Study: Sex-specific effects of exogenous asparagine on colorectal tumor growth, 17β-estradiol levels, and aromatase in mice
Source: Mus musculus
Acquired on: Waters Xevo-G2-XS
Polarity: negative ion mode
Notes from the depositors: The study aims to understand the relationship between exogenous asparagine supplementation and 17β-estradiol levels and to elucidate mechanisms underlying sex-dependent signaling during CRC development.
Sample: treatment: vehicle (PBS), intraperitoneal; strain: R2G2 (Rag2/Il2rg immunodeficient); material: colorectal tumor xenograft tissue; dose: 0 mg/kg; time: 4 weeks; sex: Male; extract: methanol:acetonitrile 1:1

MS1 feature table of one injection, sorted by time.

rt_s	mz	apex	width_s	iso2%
185	300.038	2.9e3	3	-
185	699.494	2.8e3	11	-
185	181.027	1.9e3	3	-
185	435.250	1.5e3	4	-
185	173.043	1.0e3	3	-
185	1087.692	1.6e3	3	83
185	556.322	3.4e3	3	-
185	282.251	1.2e3	6	-
186	528.305	6.2e3	6	-
186	758.495	4.6e3	8	-
186	452.276	4.5e3	3	-
186	1085.676	9.8e2	3	-
186	831.499	2.4e3	3	-
186	673.484	9.8e2	5	-
186	279.232	2.9e3	4	-
186	408.248	2.0e3	3	-
187	1059.658	2.1e3	2	82
187	557.322	1.9e3	5	-
187	931.608	1.3e3	4	-
187	821.548	1.1e3	4	-
187	526.291	4.6e3	3	-
187	530.298	3.8e3	3	35
187	450.261	3.2e3	3	-
187	1019.605	1.9e3	2	-
187	256.234	1.5e3	3	-
187	198.112	1.1e3	4	-
187	1073.677	1.0e3	2	-
187	148.042	4.3e3	4	-
187	805.484	2.2e3	4	-
187	1049.676	2.1e3	3	-
187	677.374	1.6e3	3	-
187	1001.654	1.6e3	4	-
187	494.323	1.5e3	3	-
187	866.582	1.3e3	13	-
187	673.477	1.2e3	10	-
187	187.060	1.1e3	4	-
187	540.568	1.0e3	2	-
188	142.049	4.2e3	4	-
188	1035.663	4.0e3	2	23
188	461.249	3.1e3	3	-
188	995.606	2.3e3	2	57
188	409.234	2.0e3	3	-
188	303.231	1.5e3	4	-
188	1033.645	9.9e2	3	-
188	138.054	6.0e3	4	-
188	492.348	2.7e3	2	-
188	999.634	1.8e3	4	-
188	732.479	1.3e3	9	-
188	170.043	2.8e3	3	-
188	492.341	2.5e3	4	-
188	1000.637	1.0e3	4	-
189	480.534	6.8e3	3	-
189	917.594	1.1e3	3	-
189	701.509	2.4e3	14	-
189	448.235	1.5e3	2	-
189	915.580	1.2e3	4	-
189	180.031	1.1e3	4	-
189	897.486	5.2e3	3	-
189	979.573	1.8e3	3	-
189	972.599	1.6e3	2	-
189	548.291	9.0e2	3	-
190	971.604	2.8e3	3	-
190	478.686	2.3e3	2	-
190	981.585	2.0e3	3	-
190	759.499	1.3e3	6	-
190	546.278	1.2e3	3	-
190	871.471	1.2e3	3	-
190	177.035	1.0e3	4	-
190	955.578	3.1e3	3	-
190	390.169	1.0e3	4	-
191	279.232	2.6e3	4	-
191	360.157	1.3e3	4	-
191	163.059	1.2e3	5	-
191	945.593	1.1e3	4	-
191	224.066	1.1e3	8	-
191	866.572	1.0e3	5	-
191	512.298	7.1e3	3	8
191	931.574	2.3e3	3	-
191	842.588	2.2e3	19	-
191	809.508	1.6e3	3	-
191	243.059	1.3e3	8	-
191	947.609	1.1e3	3	-
191	443.248	1.1e3	3	-
191	279.034	1.0e3	3	-
192	816.571	2.8e3	19	-
192	933.587	1.5e3	3	-
192	929.556	1.8e3	3	-
192	802.556	1.4e3	22	-
192	474.257	1.1e3	4	-
192	953.556	1.1e3	3	-
192	845.605	9.4e2	10	-
192	358.195	2.8e3	3	-
192	905.560	1.5e3	3	-
192	474.262	1.3e3	3	-
192	927.544	9.2e2	3	-
193	903.546	1.2e3	3	-
193	217.002	1.3e3	2	-
193	610.310	1.1e3	3	-
193	201.023	1.1e3	21	-
193	253.215	1.5e3	4	-
193	176.000	1.1e3	8	-
194	182.010	1.9e3	3	-
194	188.018	1.1e3	5	-
194	844.603	2.1e3	20	-
194	174.039	1.4e3	7	-
194	175.033	1.3e3	3	-
195	160.005	3.8e3	11	-
195	870.617	1.1e3	14	-
195	761.515	2.2e3	4	-
195	584.295	2.0e3	3	-
195	269.126	1.7e3	5	-
196	940.580	9.5e2	5	-
196	313.117	7.8e3	7	-
196	424.246	2.4e3	3	-
196	108.019	4.1e3	6	-
196	325.040	3.0e3	5	-
196	818.586	1.4e3	17	-
196	872.634	1.4e3	16	-
196	312.039	1.2e3	8	-
196	560.277	1.1e3	3	-
197	216.999	1.2e3	3	-
197	845.598	1.0e3	2	-
197	303.057	2.9e3	6	-
199	862.544	1.6e3	5	-
199	144.064	4.6e3	5	-
199	112.038	2.2e3	4	-
199	342.048	1.5e3	3	-
200	628.321	1.1e3	3	-
200	196.009	9.7e2	7	-
200	188.017	1.0e3	7	-
200	145.990	4.9e3	3	-
200	298.022	1.1e3	3	-
201	441.087	1.8e3	2	-
201	158.081	9.5e2	5	-
201	283.263	1.2e3	2	-
201	742.535	1.1e3	14	-
202	825.208	2.1e3	3	-
202	217.002	1.4e3	6	-
202	255.232	1.9e3	3	-
203	335.058	1.1e3	8	-
203	330.068	1.7e3	11	-
204	428.086	1.3e3	5	-
204	283.260	1.1e3	2	-
204	216.999	9.0e2	2	-
204	1073.319	1.5e3	6	-
207	1093.293	1.7e3	10	-
207	281.247	1.3e3	3	-
207	825.214	2.7e3	11	-
207	573.107	1.8e3	9	-
208	369.226	1.2e3	4	-
208	188.017	1.0e3	4	-
208	573.113	1.6e3	10	17
208	841.183	1.5e3	10	19
208	571.127	1.4e3	10	-
208	1094.302	9.0e2	4	-
209	216.999	1.1e3	4	-
209	255.229	1.8e3	4	-
210	847.194	1.5e3	10	-
210	379.086	2.1e3	6	-
211	248.971	5.4e3	21	-
211	164.070	1.6e3	3	-
211	222.011	1.4e3	6	-
212	293.031	3.6e3	4	10
212	208.060	3.2e3	4	-
212	307.032	1.6e3	7	-
212	744.219	1.1e3	4	-
212	115.019	2.0e3	13	-
213	201.035	3.2e3	7	-
213	352.049	1.2e3	11	-
215	431.226	2.0e3	6	-
216	150.041	9.1e2	4	-
216	155.008	4.7e3	4	-
216	923.500	1.5e3	3	-
216	111.019	6.8e3	4	-
216	925.516	2.4e3	3	27
216	742.537	9.3e2	6	-
217	156.010	1.1e3	43	-
218	266.088	1.2e3	3	-
219	270.973	1.7e3	18	-
219	200.059	5.4e3	4	-
219	160.059	1.0e3	4	-
220	202.058	1.6e3	6	-
220	1023.495	9.0e2	3	-
220	325.087	3.3e3	16	-
220	804.577	9.6e2	9	-
221	245.081	1.3e3	4	-
221	233.076	1.0e3	5	-
221	296.072	2.1e3	5	52
222	217.002	1.6e3	8	-
222	129.017	1.6e3	4	-
222	287.056	9.5e2	3	-
222	608.391	2.6e3	2	-
223	409.233	1.3e3	11	-
223	606.376	2.6e3	3	-
223	609.395	9.4e2	4	-
223	249.078	2.7e3	6	-
223	281.247	1.3e3	6	-
223	604.358	9.8e2	4	-
224	248.080	9.2e2	2	-
224	268.076	9.1e2	3	-
224	176.000	5.9e3	9	-
224	98.023	1.4e3	8	-
224	130.085	1.0e3	5	-
225	171.075	2.3e3	11	-
225	215.066	3.4e3	13	-
225	580.355	2.7e3	4	-
225	578.344	4.7e3	3	-
226	242.077	5.1e3	4	-
226	716.356	1.2e3	3	-
227	742.534	1.0e3	16	-
227	552.327	2.3e3	4	-
227	572.301	1.1e3	2	-
228	619.285	2.1e3	3	-
228	153.028	1.2e3	4	-
228	243.059	7.4e3	3	-
228	550.314	4.4e3	4	-
228	568.265	2.3e3	4	26
228	270.976	1.0e3	2	-
229	599.314	2.9e3	3	10
229	394.160	1.9e3	4	-
229	151.050	1.3e3	3	-
229	447.189	4.2e3	3	13
229	411.082	2.1e3	4	-
229	548.300	9.5e2	3	-
230	357.014	2.9e3	4	-
230	548.291	1.0e3	3	-
230	615.209	3.1e3	2	14
230	335.032	2.0e3	3	-
230	544.266	1.8e3	5	-
230	597.297	1.3e3	3	-
230	122.974	1.3e3	8	-
230	437.266	7.6e3	3	4
230	692.316	3.4e3	3	-
230	714.298	1.8e3	4	-
230	546.279	1.6e3	8	-
230	430.112	1.3e3	4	-
230	562.178	1.2e3	3	-
231	435.249	1.8e3	4	-
231	640.365	1.1e3	3	-
231	270.973	9.4e2	5	-
232	804.567	9.1e2	17	-
233	520.265	1.5e3	4	-
233	647.323	1.3e3	3	-
233	253.049	1.3e3	3	-
233	278.084	1.3e3	4	-
234	496.263	2.6e3	3	-
234	278.087	1.4e3	5	-
234	325.086	2.6e3	8	-
234	341.082	2.1e3	4	-
234	643.288	1.7e3	3	-
234	625.330	1.1e3	3	-
235	248.971	4.9e3	10	-
235	623.317	2.1e3	5	-
235	417.208	9.8e2	6	-
236	281.247	1.3e3	12	-
237	1082.679	1.5e3	3	43
237	1068.667	1.2e3	5	-
237	116.034	3.5e3	5	-
237	224.066	1.6e3	7	-
237	190.069	1.3e3	4	-
237	1022.661	1.1e3	4	-
238	255.229	1.8e3	32	-
238	217.051	2.2e3	3	-
238	1069.673	9.2e2	3	-
239	248.971	4.9e3	42	-
239	595.286	2.5e3	3	-
239	180.040	3.3e3	4	-
240	818.592	9.1e2	8	-
240	248.019	1.5e3	4	-
240	742.534	1.1e3	22	-
240	166.036	9.2e2	4	-
241	337.125	1.3e3	2	-
242	130.049	7.5e3	4	-
242	351.138	5.5e3	4	-
242	88.039	2.7e3	4	-
242	353.100	1.8e3	8	-
242	804.568	9.6e2	3	-
242	340.123	2.9e3	6	-
242	390.150	1.2e3	8	-
243	188.018	1.6e3	14	-
243	202.986	1.0e3	23	-
244	804.578	1.1e3	6	-
244	142.049	2.8e3	4	-
244	363.139	2.2e3	3	-
244	308.108	1.3e3	6	-
245	325.086	1.1e3	2	-
246	284.077	1.5e3	3	-
246	144.028	2.3e3	10	-
246	191.018	2.1e3	14	-
246	386.161	1.9e3	4	-
246	365.115	1.5e3	3	-
247	147.043	7.4e3	10	-
247	469.141	1.1e3	7	-
248	565.174	7.4e3	4	-
248	150.040	4.1e3	5	-
248	848.264	2.2e3	3	15
248	769.263	2.0e3	4	-
248	1131.366	1.1e3	2	-
248	628.167	9.8e2	4	-
249	587.155	4.5e3	4	7
249	1151.702	3.7e3	3	29
249	601.150	2.1e3	4	-
249	284.084	1.7e3	5	-
249	603.141	1.3e3	3	-
249	566.176	1.8e3	4	-
250	258.057	1.7e3	3	-
250	284.081	1.6e3	3	-
250	365.120	1.0e3	4	-
251	341.080	1.3e3	4	-
251	278.087	1.9e3	2	-
251	442.229	1.8e3	3	-
251	126.018	1.3e3	22	-
252	217.002	2.0e3	2	-
252	255.229	1.7e3	18	-
252	344.133	9.7e2	5	-
253	179.054	1.9e3	4	-
253	209.064	1.0e3	5	-
254	146.044	4.1e3	5	-
255	199.036	1.8e3	5	-
255	229.142	2.6e3	7	-
255	157.060	2.2e3	6	-
256	184.071	3.7e3	9	-
256	217.117	1.2e3	2	-
257	165.032	7.5e3	4	-
257	278.087	2.1e3	3	-
257	281.247	1.4e3	25	-
257	341.082	1.2e3	3	-
257	405.160	1.3e3	10	-
258	437.212	5.1e3	2	-
258	146.081	1.7e3	3	-
258	88.039	1.6e3	4	-
258	116.034	4.3e3	5	-
258	152.993	1.2e3	5	-
259	340.122	3.0e3	7	-
259	353.101	2.0e3	7	-
260	217.117	9.1e2	5	-
261	220.081	6.1e3	6	-
261	354.101	1.0e3	7	-
261	495.204	1.3e3	3	-
262	352.178	1.6e3	5	-
262	324.091	1.7e3	12	-
262	103.002	1.5e3	11	-
262	174.038	9.7e2	10	-
262	136.006	3.4e3	3	-
263	258.053	2.5e3	7	-
263	365.116	1.7e3	5	-
263	256.057	7.1e3	7	-
263	357.093	2.3e3	3	-
264	133.012	2.0e3	12	-
264	396.107	4.6e3	3	-
264	175.016	4.0e3	3	-
264	132.010	2.1e3	3	-
265	278.087	1.7e3	3	-
265	181.046	1.0e3	3	-
265	241.027	2.0e3	7	-
266	216.999	3.2e3	2	-
266	367.133	5.2e3	4	5
266	198.007	1.1e3	7	-
266	202.985	1.4e3	13	-
266	1167.693	1.2e3	4	29
267	305.017	7.8e3	3	-
267	102.018	2.6e3	10	-
267	111.018	1.5e3	4	-
267	179.995	1.5e3	7	-
267	281.247	1.1e3	4	-
269	255.229	1.5e3	10	-
269	144.064	1.3e3	2	-
270	139.024	3.7e3	10	-
270	369.133	9.4e2	2	-
270	195.043	9.7e2	5	-
271	148.042	2.7e3	7	-
271	323.109	2.2e3	5	-
271	278.087	1.6e3	6	-
271	369.130	1.0e3	5	-
272	341.081	2.1e3	15	-
272	584.304	2.3e3	3	-
272	201.024	3.1e3	26	-
273	216.999	4.1e3	5	-
273	281.247	9.4e2	10	-
276	137.034	9.3e2	4	-
276	309.110	2.4e3	3	-
277	181.069	1.3e3	4	-
277	518.279	1.1e3	3	-
277	328.105	1.0e3	2	-
277	343.161	1.8e3	3	-
277	211.000	1.8e3	3	-
277	217.002	4.3e3	10	-
277	270.027	3.4e3	3	-
277	163.023	2.0e3	20	-
277	242.051	1.0e3	3	-
277	367.103	9.7e2	2	-
278	403.103	1.1e3	2	-
278	304.068	2.7e3	2	-
278	271.003	2.5e3	9	-
278	396.006	1.1e3	1	-
280	1001.099	2.5e3	3	20
281	374.035	7.6e3	4	15
281	1124.120	3.8e3	5	49
281	1001.109	2.4e3	6	22
281	1186.629	1.0e3	6	-
